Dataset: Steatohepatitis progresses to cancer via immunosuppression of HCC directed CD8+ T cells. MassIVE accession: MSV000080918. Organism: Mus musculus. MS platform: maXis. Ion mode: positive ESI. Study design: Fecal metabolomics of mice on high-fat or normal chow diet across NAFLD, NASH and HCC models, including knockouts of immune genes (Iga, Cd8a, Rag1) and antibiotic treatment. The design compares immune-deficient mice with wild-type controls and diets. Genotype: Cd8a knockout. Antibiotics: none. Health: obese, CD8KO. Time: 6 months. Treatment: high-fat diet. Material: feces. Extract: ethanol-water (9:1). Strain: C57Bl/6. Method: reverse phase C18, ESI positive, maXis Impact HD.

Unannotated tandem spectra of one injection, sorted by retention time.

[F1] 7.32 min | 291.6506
minor (5 to 25%): 85.0643,93.0687,119.0841,121.1045,125.0002,133.1000,136.9313,154.9422,162.9404,162.9585,167.0515,174.9842,190.9630,228.9270,231.1324,240.1018,255.2335,259.0286,261.1202,272.9984. major (25 to 60%): 79.0528,104.1095,109.1047,139.0312,172.0473,202.1133,206.0995,208.1369,216.9767,279.0804,283.1463. dominant (over 60%): 184.0806.

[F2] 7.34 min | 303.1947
trace (up to 5%): 216.9782. minor (5 to 25%): 104.1071,118.8994,151.0052,158.0371,175.0387,184.0748,185.0329,198.0489,198.9775,206.0441,212.2398,225.0448,228.9667,240.0989,241.0518,280.9091,283.0624,285.1758,285.2859,301.1429,301.2221. dominant (over 60%): 303.1933.

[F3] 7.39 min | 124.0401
trace (up to 5%): 123.0922. minor (5 to 25%): 123.0562,124.0856. dominant (over 60%): 124.0402.

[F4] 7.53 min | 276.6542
minor (5 to 25%): 229.9949,240.9563. major (25 to 60%): 112.9926,118.9256,130.9549,158.0406,167.0478,180.9123,185.0832,194.9180,197.1403,210.9779,214.9402,216.9814,226.0148,226.9418,228.9819,237.9829,244.0994,244.9419,254.9924,256.0065,267.8155,268.1291,268.2221. dominant (over 60%): 136.9305,184.0743,188.9287.

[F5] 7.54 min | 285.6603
minor (5 to 25%): 86.0947,90.9914,105.1137,105.8609,118.9218,120.9332,149.0131,154.9401,162.9467,167.0243,190.9661,192.9591,210.9665,225.2239,228.9803,240.1136,254.9931,258.2618,265.1352,266.2870,268.1508,274.7729,276.1162. major (25 to 60%): 104.1052,180.9580,267.8807,276.7760,276.8840. dominant (over 60%): 184.0747,277.1558.

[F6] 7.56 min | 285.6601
minor (5 to 25%): 104.1062,112.9944,144.9365,162.9492,163.9500,167.0564,172.9508,196.1286,217.9806,241.1234,256.0106,258.1581,262.0383,266.9233,267.8747,276.7505,276.8626,277.7650. major (25 to 60%): 86.0990,125.0001,139.0343,158.0412,180.9613,228.9814,240.1035,258.0437,268.1516,277.1565. dominant (over 60%): 184.0754,210.9667.

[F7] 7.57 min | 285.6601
minor (5 to 25%): 105.1118,118.9155,125.0012,136.9304,153.9365,180.9630,190.9611,210.9682,226.0135,228.9764,240.0990,240.1428,263.3264,266.1591,267.0544,267.7985,273.1400,277.1128,277.3371. major (25 to 60%): 104.1068,112.9942,158.0397,198.9689,216.9805,264.8778,277.1552. dominant (over 60%): 184.0766.

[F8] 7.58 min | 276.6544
minor (5 to 25%): 93.0681,109.0987,121.1005,131.0014,161.0950,162.9475,173.1360,191.1502,192.9588,214.9395,228.9884,237.9934,239.2350,240.1049,258.0355. major (25 to 60%): 81.0678,83.0866,104.1051,123.1201,125.0005,130.0351,131.0871,136.9313,137.1336,159.1276,188.9282,192.0789,232.9740,240.0294,243.2193,247.1192,254.9997,261.2325,267.8773. dominant (over 60%): 95.0832,184.0747.

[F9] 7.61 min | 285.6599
minor (5 to 25%): 86.0966,101.0604,113.0585,121.1014,136.9353,149.0171,158.0427,159.1469,166.9233,174.9706,211.9779,226.9408,227.1349,234.8796,255.8590,257.2677,259.1520,268.1493,276.7356,276.8448,276.9049,282.2755. major (25 to 60%): 85.0977,258.0435. dominant (over 60%): 184.0759,277.1577.

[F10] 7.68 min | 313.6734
minor (5 to 25%): 109.1087,110.1097,110.9913,112.9907,141.0595,148.0879,149.0190,158.0406,167.0229,180.9619,191.0397,193.9991,198.9664,199.9426,213.9966,225.1207,231.0002,249.9711,255.2390,267.2608,281.0346,284.2032,285.2499,296.0564,296.1431,301.0637. major (25 to 60%): 162.9488,167.0474,268.1577,277.1557,286.1579. dominant (over 60%): 184.0766,313.6719.

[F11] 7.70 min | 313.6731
minor (5 to 25%): 81.0703,91.0549,95.0933,100.9896,105.1096,129.0737,131.0013,162.9529,167.0120,167.0512,172.9522,184.0728,186.0807,189.1112,195.0255,206.9178,210.9735,214.9386,216.9821,240.0284,247.1167,255.0067,256.0064,266.2601,278.1622,283.1577,286.1576,296.0580,297.1669. major (25 to 60%): 277.1591. dominant (over 60%): 313.6758.

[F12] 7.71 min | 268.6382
minor (5 to 25%): 83.0903,109.1067,149.0104,154.9479,158.0434,162.9018,166.0670,167.0248,167.0482,167.0750,170.9141,181.0660,185.0833,203.1411,213.9608,225.1134,230.2564,240.1013,243.0127,246.9896,247.1190,254.9960,258.0461,259.1131,265.2606. major (25 to 60%): 86.0933,104.1044,112.9917,188.9237,195.9530,198.9745. dominant (over 60%): 184.0742.

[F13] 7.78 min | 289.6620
major (25 to 60%): 81.0732,82.1018,83.0845,95.0843,104.1041,109.0985,111.1197,121.1031,135.1219,139.8452,158.0430,164.9994,172.9615,177.0388,180.9004,181.0292,184.0747,196.9413,215.9500,240.9585,253.0639,256.0042,260.1555,270.9603,274.0131,277.1587,280.8737. dominant (over 60%): 214.9395,240.1028,278.0739,281.1605,286.1646.

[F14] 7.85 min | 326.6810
minor (5 to 25%): 105.0462,113.9975,119.0022,123.1177,137.0302,141.1255,159.1241,162.9574,165.0211,166.9576,167.0239,167.0450,187.1448,200.1552,202.1273,202.2497,210.9642,221.2289,260.9629,262.1471,286.3137,291.1557,292.1564,295.1411,301.1761,310.2530,326.6811. major (25 to 60%): 104.1075,245.8290,257.8464,265.2634,276.1589,281.1632,311.2942. dominant (over 60%): 184.0741,290.1629.

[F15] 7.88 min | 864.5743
trace (up to 5%): 86.0967,146.9836,184.0816,339.2912,544.2835,602.5195. minor (5 to 25%): 104.1068,486.2684,546.3415. major (25 to 60%): 485.2646,545.3430. dominant (over 60%): 544.3398.

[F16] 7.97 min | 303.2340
minor (5 to 25%): 81.0699,84.0906,93.0731,104.0590,105.0665,107.0856,119.0871,120.0857,121.1004,129.0733,131.0038,133.0794,137.1334,148.9794,149.0960,159.0833,171.1186,172.1266,184.0748,185.1363,197.1360,198.9694,201.1294,201.1672,205.9363,216.9810,227.0727,240.1024,247.1103,267.2261,272.1593,285.2204. major (25 to 60%): 131.0884,155.0943,290.1704. dominant (over 60%): 303.2322.

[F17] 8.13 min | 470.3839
trace (up to 5%): 95.0848,98.9844,117.0699,119.0868,137.0016,145.1020,169.0212,189.1587,196.9706,211.1034,254.2814,263.0145,265.1181,292.2985,296.3113,299.2576,310.1775,326.6842,339.6853,342.1772,353.6997,380.0258,393.2990,403.2502,409.0595,418.2274,419.2213,441.1424,451.3580,468.3116. minor (5 to 25%): 85.0274,144.1054,145.0481,155.0161,327.2891. dominant (over 60%): 470.3859.

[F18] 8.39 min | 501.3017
trace (up to 5%): 118.9164,127.1114,136.0567,159.1173,172.9520,191.0242,270.9369,281.2153,293.3048,361.2759,381.2950,411.7584,439.2211,471.2705,472.7548,478.2390,479.7773,480.2775,480.8026. minor (5 to 25%): 136.9331,195.0029,210.9672,228.9789,308.9445,327.2938,364.9753,443.2527,462.2686,470.7747,477.2267,495.2417. major (25 to 60%): 341.3046,501.2984. dominant (over 60%): 461.2642.

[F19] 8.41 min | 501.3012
trace (up to 5%): 109.1019,121.1006,176.9810,193.9651,214.9896,228.9773,290.9448,308.9415,361.2881,381.2964,456.2080,458.7922,464.6982. minor (5 to 25%): 120.9659,136.9343,146.0007,164.0169,195.0052,210.9716,247.2030,327.2931,341.3041,342.3204,343.3093,364.9640,443.2523,444.2653,459.2151,461.2042,462.2676,470.7794,471.2660,477.2234,495.2393,501.3004. dominant (over 60%): 461.2653.

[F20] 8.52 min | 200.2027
minor (5 to 25%): 187.1163. dominant (over 60%): 200.2006.

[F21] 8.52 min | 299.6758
minor (5 to 25%): 85.0992,95.0856,104.1070,139.0343,172.9444,192.9605,198.9687,211.9746,228.9783,233.9817,281.2475,281.8962,283.1879,291.8723,292.1698. major (25 to 60%): 118.9199,165.1537,180.9618,184.0739,190.9608,258.0454,258.2757,270.1463,279.1584,282.1653,291.1765,296.0565. dominant (over 60%): 136.9308,299.6745.

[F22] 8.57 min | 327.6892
minor (5 to 25%): 77.0056,85.0996,90.0536,97.0658,97.1062,104.1102,112.9926,113.1334,131.0866,135.0839,158.9336,176.0500,198.9812,202.9690,207.1271,216.9447,228.9745,240.0992,247.1731,272.9923,285.2776,286.3103,287.3082,291.6794,292.2461,296.0547,299.2565,299.6747,300.1765,303.0216,310.1692,311.3007,311.6836. major (25 to 60%): 184.0692,291.1738. dominant (over 60%): 327.6875.

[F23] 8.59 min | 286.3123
trace (up to 5%): 130.9963. minor (5 to 25%): 149.0099,175.0345,211.1992,216.9082,216.9701,258.0806,259.1249,269.3055,283.1141,284.3267. major (25 to 60%): 242.1419. dominant (over 60%): 286.3133.

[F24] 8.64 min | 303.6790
minor (5 to 25%): 113.0581,145.1411,154.9408,166.9431,192.9663,198.9653,264.2397,279.0699,285.2353,294.7175,296.0671. major (25 to 60%): 83.0926,136.0591,144.9231,172.9576,176.0380,184.0737,208.0064,216.9835,237.1227,243.1866,254.9999,282.1596,282.9736,291.8688,301.1830. dominant (over 60%): 88.0430,291.1708,295.1802.

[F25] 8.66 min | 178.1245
minor (5 to 25%): 97.9918,119.0524,124.0798,149.9928,161.0665,163.0905,167.0268. dominant (over 60%): 178.1262.

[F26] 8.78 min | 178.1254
minor (5 to 25%): 98.9725,119.0492,131.0008,138.0512,139.0297,149.0174,152.0212,160.0889,167.0321. dominant (over 60%): 178.1228.

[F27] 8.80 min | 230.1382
minor (5 to 25%): 95.0842,99.0211,112.0306,121.1046,167.0197,189.0997,205.0068,211.1283,212.1204,214.0642,223.0554. major (25 to 60%): 131.0023. dominant (over 60%): 230.1377.

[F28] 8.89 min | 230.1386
minor (5 to 25%): 81.0726,97.0969,121.0336,129.0568,133.0753,166.9853,193.1171,196.1187,197.0362,223.1038. dominant (over 60%): 230.1409.

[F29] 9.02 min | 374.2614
trace (up to 5%): 83.0839,95.0842,109.1020,112.9932,121.0360,123.1162,134.9969,135.1217,155.1429,167.0244,179.1457,187.0833,191.1847,197.1310,206.1284,223.2600,243.1389,264.2432,304.1968,321.1485,355.2199,355.2875,362.7930,372.2660. minor (5 to 25%): 81.0692,112.0298,131.0011,149.0144,223.0507,245.2277,263.2397,319.1978,337.2760,338.2085. major (25 to 60%): 337.2086. dominant (over 60%): 374.2600.

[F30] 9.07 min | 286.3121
trace (up to 5%): 99.1187,131.0005,135.0795,136.9315,200.1016,206.1178,227.1904,257.2529,258.2578,264.9225. minor (5 to 25%): 121.0667,243.1471. dominant (over 60%): 286.3107.
